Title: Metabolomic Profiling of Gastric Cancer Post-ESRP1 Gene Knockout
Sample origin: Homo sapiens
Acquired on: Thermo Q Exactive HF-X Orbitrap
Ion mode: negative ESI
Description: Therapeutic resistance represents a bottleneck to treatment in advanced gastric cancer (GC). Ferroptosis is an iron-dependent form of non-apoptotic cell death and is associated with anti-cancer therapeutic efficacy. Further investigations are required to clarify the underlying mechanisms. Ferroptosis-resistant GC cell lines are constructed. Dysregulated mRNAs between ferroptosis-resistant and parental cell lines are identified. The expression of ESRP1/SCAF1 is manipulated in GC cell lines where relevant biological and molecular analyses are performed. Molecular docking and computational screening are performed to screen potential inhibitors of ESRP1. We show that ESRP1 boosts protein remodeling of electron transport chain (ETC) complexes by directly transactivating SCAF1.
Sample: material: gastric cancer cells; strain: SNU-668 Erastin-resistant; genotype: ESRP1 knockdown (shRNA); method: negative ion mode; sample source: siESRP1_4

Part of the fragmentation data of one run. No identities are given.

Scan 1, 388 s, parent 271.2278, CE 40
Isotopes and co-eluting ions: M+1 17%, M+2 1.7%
m/z | rel_int
92.9269 | 1.7
94.9238 | 4.4
223.2072 | 3.9
225.2220 | 54.0
226.2251 | 8.7
271.2278 | 100.0

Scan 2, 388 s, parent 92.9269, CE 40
m/z | rel_int
92.9270 | 100.0
92.9471 | 2.1

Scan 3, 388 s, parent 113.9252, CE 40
m/z | rel_int
97.9304 | 10.1
99.9247 | 100.0
113.9252 | 33.2

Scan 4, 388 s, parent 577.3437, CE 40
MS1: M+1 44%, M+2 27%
m/z | rel_int
61.9871 | 36.3
92.9270 | 14.3
94.9245 | 12.0
119.1424 | 7.7
120.0255 | 7.5
129.8479 | 8.0
146.0810 | 43.7
204.8812 | 13.1
277.1228 | 100.0
303.1180 | 11.7
320.9056 | 9.2
577.3401 | 22.8

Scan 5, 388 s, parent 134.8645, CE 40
m/z | rel_int
99.9247 | 100.0

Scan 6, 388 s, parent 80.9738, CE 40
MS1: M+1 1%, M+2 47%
m/z | rel_int
80.9157 | 100.0

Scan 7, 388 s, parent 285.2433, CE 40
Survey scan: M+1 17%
m/z | rel_int
92.9269 | 38.1
94.9239 | 32.4
96.9205 | 1.9
150.8864 | 3.4
152.8821 | 9.6
202.7666 | 2.0
210.8425 | 5.0
216.8663 | 2.8
237.2210 | 4.6
239.1829 | 3.1
239.2378 | 58.4
240.2414 | 8.7
285.2437 | 100.0

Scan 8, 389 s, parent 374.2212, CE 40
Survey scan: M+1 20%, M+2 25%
m/z | rel_int
61.9874 | 53.1
303.0734 | 45.1
374.2249 | 100.0

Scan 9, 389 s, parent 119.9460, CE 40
m/z | rel_int
61.9872 | 100.0
119.9461 | 3.1

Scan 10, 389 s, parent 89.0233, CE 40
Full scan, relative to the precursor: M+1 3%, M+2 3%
m/z | rel_int
66.1568 | 1.2
71.0130 | 2.6
87.0080 | 2.1
89.0233 | 100.0

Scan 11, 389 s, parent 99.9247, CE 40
m/z | rel_int
83.9301 | 0.8
95.9141 | 0.5
99.9247 | 100.0

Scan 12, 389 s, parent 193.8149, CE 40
m/z | rel_int
158.8458 | 9.7
160.8413 | 100.0
193.8150 | 4.3

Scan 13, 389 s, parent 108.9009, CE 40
m/z | rel_int
56.5570 | 26.7
108.9009 | 100.0

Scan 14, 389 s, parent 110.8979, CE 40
m/z | rel_int
52.7418 | 18.9
68.9948 | 100.0
110.8979 | 53.8

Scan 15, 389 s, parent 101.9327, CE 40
m/z | rel_int
91.3078 | 4.9
101.9341 | 100.0

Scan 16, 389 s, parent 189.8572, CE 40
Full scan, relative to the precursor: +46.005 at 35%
m/z | rel_int
61.9872 | 20.4
143.8643 | 100.0
145.8617 | 16.2
161.8751 | 13.8
189.8580 | 13.1

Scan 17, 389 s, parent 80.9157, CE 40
m/z | rel_int
80.9157 | 100.0
80.9382 | 1.0

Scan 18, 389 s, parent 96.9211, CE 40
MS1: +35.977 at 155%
m/z | rel_int
53.5003 | 6.8
63.8238 | 6.8
78.9579 | 33.6
96.9211 | 100.0

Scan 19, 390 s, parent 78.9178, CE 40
m/z | rel_int
78.8964 | 0.8
78.9178 | 100.0
78.9394 | 0.8
78.9580 | 0.7

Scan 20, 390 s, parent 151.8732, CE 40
m/z | rel_int
87.9450 | 2.6
92.9270 | 29.1
94.9240 | 63.7
109.0281 | 4.9
118.8984 | 11.1
120.8950 | 4.7
151.8731 | 100.0

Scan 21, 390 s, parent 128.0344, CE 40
m/z | rel_int
61.9872 | 100.0
85.0285 | 9.0
128.0343 | 89.3

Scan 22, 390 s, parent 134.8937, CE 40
m/z | rel_int
99.9247 | 4.1
134.8937 | 100.0

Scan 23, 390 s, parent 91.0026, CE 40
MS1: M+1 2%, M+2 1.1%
m/z | rel_int
55.4417 | 100.0
60.1159 | 85.7

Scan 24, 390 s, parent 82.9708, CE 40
m/z | rel_int
65.8713 | 100.0

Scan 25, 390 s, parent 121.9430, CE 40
m/z | rel_int
61.9873 | 100.0
121.9426 | 5.2

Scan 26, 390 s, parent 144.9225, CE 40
m/z | rel_int
61.9873 | 100.0

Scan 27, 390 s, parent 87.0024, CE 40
m/z | rel_int
63.1743 | 1.2
71.0129 | 2.0
71.0541 | 1.3
87.0023 | 100.0

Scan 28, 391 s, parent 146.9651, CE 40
m/z | rel_int
61.9873 | 100.0

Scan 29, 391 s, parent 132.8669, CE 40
m/z | rel_int
97.9301 | 3.9
99.9247 | 36.5
100.9330 | 17.0
115.9197 | 100.0
116.9201 | 14.8
132.8668 | 30.2

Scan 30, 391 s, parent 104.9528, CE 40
m/z | rel_int
53.0716 | 70.0
55.9806 | 64.9
59.0223 | 87.5
62.0591 | 80.7
73.9068 | 77.2
76.0926 | 92.5
79.8976 | 78.4
80.0633 | 80.3
80.0988 | 100.0
91.0038 | 92.1
93.0481 | 83.8

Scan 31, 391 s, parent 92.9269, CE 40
m/z | rel_int
54.0593 | 1.1
73.0355 | 0.8
79.8787 | 0.9
92.9269 | 100.0

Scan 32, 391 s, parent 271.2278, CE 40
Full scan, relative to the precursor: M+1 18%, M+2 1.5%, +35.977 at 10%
m/z | rel_int
92.9271 | 3.0
94.9240 | 8.4
96.9208 | 1.7
152.8832 | 2.1
223.2072 | 3.6
225.2220 | 55.5
226.2254 | 8.2
271.2280 | 100.0

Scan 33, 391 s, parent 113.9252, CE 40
m/z | rel_int
97.9301 | 10.6
99.9247 | 100.0
113.9252 | 33.9

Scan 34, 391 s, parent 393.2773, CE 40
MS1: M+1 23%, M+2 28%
m/z | rel_int
61.9874 | 47.4
98.9329 | 40.1
303.0866 | 100.0
325.1829 | 53.6

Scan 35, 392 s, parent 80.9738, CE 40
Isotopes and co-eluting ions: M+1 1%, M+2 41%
m/z | rel_int
80.9157 | 100.0
80.9369 | 0.7

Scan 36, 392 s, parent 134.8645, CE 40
m/z | rel_int
99.9247 | 100.0

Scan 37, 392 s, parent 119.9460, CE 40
m/z | rel_int
61.9873 | 100.0
119.9460 | 3.1

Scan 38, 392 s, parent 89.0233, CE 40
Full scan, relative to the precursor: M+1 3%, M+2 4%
m/z | rel_int
50.8783 | 1.6
51.3444 | 1.5
71.0125 | 2.5
87.0074 | 2.4
89.0232 | 100.0

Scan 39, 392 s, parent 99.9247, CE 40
m/z | rel_int
83.9303 | 0.8
99.9247 | 100.0

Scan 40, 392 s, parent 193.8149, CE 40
m/z | rel_int
158.8459 | 10.2
160.8413 | 100.0
193.8151 | 4.5

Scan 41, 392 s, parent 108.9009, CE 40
m/z | rel_int
54.4571 | 19.4
98.3881 | 16.7
108.9009 | 100.0

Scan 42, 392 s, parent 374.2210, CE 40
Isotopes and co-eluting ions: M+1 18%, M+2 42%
m/z | rel_int
61.9869 | 60.3
92.9265 | 47.6
94.9245 | 41.8
99.9249 | 94.5
118.8983 | 56.4
148.1003 | 45.6
303.1255 | 62.8
374.2255 | 100.0

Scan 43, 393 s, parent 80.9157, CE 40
m/z | rel_int
80.9157 | 100.0
80.9387 | 0.7

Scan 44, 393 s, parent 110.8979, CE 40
m/z | rel_int
68.9945 | 87.9
110.8981 | 100.0

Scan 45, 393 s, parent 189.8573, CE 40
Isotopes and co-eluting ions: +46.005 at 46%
m/z | rel_int
61.9874 | 21.5
143.8645 | 100.0
145.8618 | 13.3
161.8744 | 12.0
189.8575 | 11.6

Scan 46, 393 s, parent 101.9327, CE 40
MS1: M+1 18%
m/z | rel_int
61.9876 | 5.7
74.9604 | 8.2
101.9339 | 100.0

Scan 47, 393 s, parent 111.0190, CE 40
m/z | rel_int
68.9947 | 91.3
111.0193 | 100.0

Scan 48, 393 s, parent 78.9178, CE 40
m/z | rel_int
78.9178 | 100.0
78.9580 | 0.5

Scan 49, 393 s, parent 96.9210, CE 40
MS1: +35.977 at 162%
m/z | rel_int
71.6493 | 6.3
74.1208 | 6.8
78.9582 | 26.4
96.9211 | 100.0

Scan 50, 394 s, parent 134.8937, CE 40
m/z | rel_int
61.9874 | 0.7
99.9247 | 4.0
134.8938 | 100.0

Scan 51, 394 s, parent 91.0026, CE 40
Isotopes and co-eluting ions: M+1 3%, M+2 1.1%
m/z | rel_int
56.8654 | 100.0
68.4666 | 89.4

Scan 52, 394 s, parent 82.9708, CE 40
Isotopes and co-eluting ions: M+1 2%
m/z | rel_int
64.3620 | 100.0
80.0583 | 97.7

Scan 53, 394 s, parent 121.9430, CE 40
m/z | rel_int
61.9873 | 100.0
121.9437 | 5.3

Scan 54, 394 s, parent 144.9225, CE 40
m/z | rel_int
61.9873 | 100.0

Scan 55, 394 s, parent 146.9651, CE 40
m/z | rel_int
61.9873 | 100.0

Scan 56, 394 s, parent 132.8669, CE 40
m/z | rel_int
99.9246 | 27.1
100.9327 | 18.3
115.9196 | 100.0
116.9197 | 14.7
132.8669 | 36.4

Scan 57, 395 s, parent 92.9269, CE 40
m/z | rel_int
92.9270 | 100.0

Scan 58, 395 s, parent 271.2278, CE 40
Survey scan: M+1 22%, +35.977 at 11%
m/z | rel_int
92.9270 | 8.9
94.9239 | 23.5
96.9213 | 5.9
152.8824 | 4.2
154.8804 | 2.2
212.8396 | 2.4
223.2057 | 2.8
225.2219 | 57.1
226.2247 | 8.5
271.2279 | 100.0

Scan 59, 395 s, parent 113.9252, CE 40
m/z | rel_int
97.9303 | 8.6
99.9247 | 100.0
113.9252 | 34.1

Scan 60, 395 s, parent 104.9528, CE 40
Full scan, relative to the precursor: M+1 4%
m/z | rel_int
52.1155 | 84.6
56.0713 | 79.1
56.2366 | 82.7
60.8729 | 78.1
66.5762 | 76.9
68.1958 | 80.3
71.9053 | 86.7
72.7164 | 82.8
81.1864 | 81.2
87.2750 | 78.0
90.3693 | 82.3
92.1602 | 100.0
93.4861 | 78.8
95.1943 | 80.9

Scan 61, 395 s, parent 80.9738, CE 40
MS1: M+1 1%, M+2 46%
m/z | rel_int
80.9157 | 100.0

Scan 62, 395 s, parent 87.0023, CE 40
m/z | rel_int
71.0124 | 2.5
80.0965 | 2.0
80.1464 | 2.0
87.0023 | 100.0

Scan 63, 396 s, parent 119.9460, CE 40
m/z | rel_int
61.9873 | 100.0
119.9456 | 3.2

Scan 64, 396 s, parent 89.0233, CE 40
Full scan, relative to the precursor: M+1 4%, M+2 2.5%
m/z | rel_int
71.0128 | 2.7
87.0084 | 2.6
89.0233 | 100.0

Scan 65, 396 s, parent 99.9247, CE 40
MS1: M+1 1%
m/z | rel_int
65.9112 | 0.5
83.9299 | 0.8
99.9247 | 100.0

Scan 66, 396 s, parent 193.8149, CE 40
m/z | rel_int
158.8459 | 10.5
160.8414 | 100.0
193.8151 | 4.5

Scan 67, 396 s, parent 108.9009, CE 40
m/z | rel_int
88.2674 | 21.6
108.9000 | 100.0

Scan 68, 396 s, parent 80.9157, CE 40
m/z | rel_int
80.9157 | 100.0

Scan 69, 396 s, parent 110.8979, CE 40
m/z | rel_int
63.8723 | 18.8
68.9944 | 61.4
78.2630 | 17.3
87.4651 | 17.9
110.8978 | 100.0

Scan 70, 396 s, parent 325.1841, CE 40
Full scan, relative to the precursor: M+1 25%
m/z | rel_int
61.9874 | 4.6
92.9270 | 14.3
94.9235 | 2.6
119.9461 | 6.0
150.8847 | 1.6
183.0114 | 36.6
184.0172 | 7.1
197.0283 | 2.2
279.8909 | 1.6
303.1091 | 2.3
325.1844 | 100.0

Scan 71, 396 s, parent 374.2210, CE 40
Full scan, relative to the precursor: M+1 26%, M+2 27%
m/z | rel_int
99.9244 | 58.0
119.9485 | 34.3
180.1939 | 34.7
368.1750 | 36.1
374.2187 | 100.0

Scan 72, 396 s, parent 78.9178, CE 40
m/z | rel_int
78.9178 | 100.0
78.9395 | 0.8
78.9580 | 0.6

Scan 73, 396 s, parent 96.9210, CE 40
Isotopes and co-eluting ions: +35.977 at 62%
m/z | rel_int
59.5536 | 6.7
78.9579 | 31.1
96.9211 | 100.0

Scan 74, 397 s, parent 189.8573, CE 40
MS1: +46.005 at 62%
m/z | rel_int
61.9873 | 19.3
143.8389 | 5.7
143.8643 | 100.0
145.8609 | 14.4
161.8758 | 11.7
189.8573 | 10.8

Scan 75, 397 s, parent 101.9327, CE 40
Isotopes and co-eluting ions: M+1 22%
m/z | rel_int
60.5397 | 6.4
69.4787 | 6.6
101.9337 | 100.0

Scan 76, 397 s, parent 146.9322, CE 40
m/z | rel_int
61.9873 | 100.0

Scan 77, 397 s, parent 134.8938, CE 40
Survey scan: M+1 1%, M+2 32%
m/z | rel_int
61.9874 | 1.2
99.9247 | 4.1
134.8938 | 100.0

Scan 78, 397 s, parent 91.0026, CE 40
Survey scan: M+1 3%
m/z | rel_int
54.6346 | 83.5
80.0760 | 100.0
84.1161 | 82.7

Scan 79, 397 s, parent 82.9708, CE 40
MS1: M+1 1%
m/z | rel_int
74.0157 | 100.0

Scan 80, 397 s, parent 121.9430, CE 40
m/z | rel_int
61.9873 | 100.0
121.9426 | 3.8

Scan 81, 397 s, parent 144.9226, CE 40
m/z | rel_int
61.9873 | 100.0

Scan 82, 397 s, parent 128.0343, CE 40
m/z | rel_int
61.9873 | 100.0
80.1414 | 5.3
128.0343 | 52.9

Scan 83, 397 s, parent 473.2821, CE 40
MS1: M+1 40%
m/z | rel_int
92.9265 | 3.4
119.9458 | 2.0
155.9848 | 1.5
205.1588 | 19.7
206.1636 | 2.1
357.2296 | 1.9
457.2516 | 9.1
458.2548 | 3.8
473.2817 | 100.0

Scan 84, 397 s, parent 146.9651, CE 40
m/z | rel_int
61.9873 | 100.0

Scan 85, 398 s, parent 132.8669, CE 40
m/z | rel_int
99.9247 | 19.7
100.9327 | 17.5
101.9326 | 3.1
115.9197 | 100.0
116.9195 | 12.8
132.8668 | 41.3

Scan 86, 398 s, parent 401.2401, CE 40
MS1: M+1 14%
m/z | rel_int
61.9873 | 100.0
88.8852 | 6.1
92.9268 | 17.8
94.9237 | 8.8
99.9251 | 13.1
118.8990 | 15.3
135.9011 | 7.9
303.0721 | 7.8
303.1322 | 6.8

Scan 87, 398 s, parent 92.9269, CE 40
m/z | rel_int
79.9561 | 1.4
92.9269 | 100.0

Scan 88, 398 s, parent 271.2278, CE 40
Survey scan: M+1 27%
m/z | rel_int
92.9274 | 6.3
94.9239 | 14.9
96.9212 | 2.8
152.8826 | 2.9
223.2059 | 3.9
225.2220 | 53.5
226.2255 | 8.7
253.2183 | 1.8
271.2278 | 100.0

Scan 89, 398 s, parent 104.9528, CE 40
m/z | rel_int
72.0153 | 88.5
83.1014 | 100.0
84.1004 | 96.2
99.9246 | 89.6

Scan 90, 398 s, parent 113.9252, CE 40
m/z | rel_int
97.9300 | 10.4
99.9247 | 100.0
113.9251 | 34.4

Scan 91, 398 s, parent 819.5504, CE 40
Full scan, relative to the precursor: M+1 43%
m/z | rel_int
61.9872 | 100.0
281.2478 | 5.3
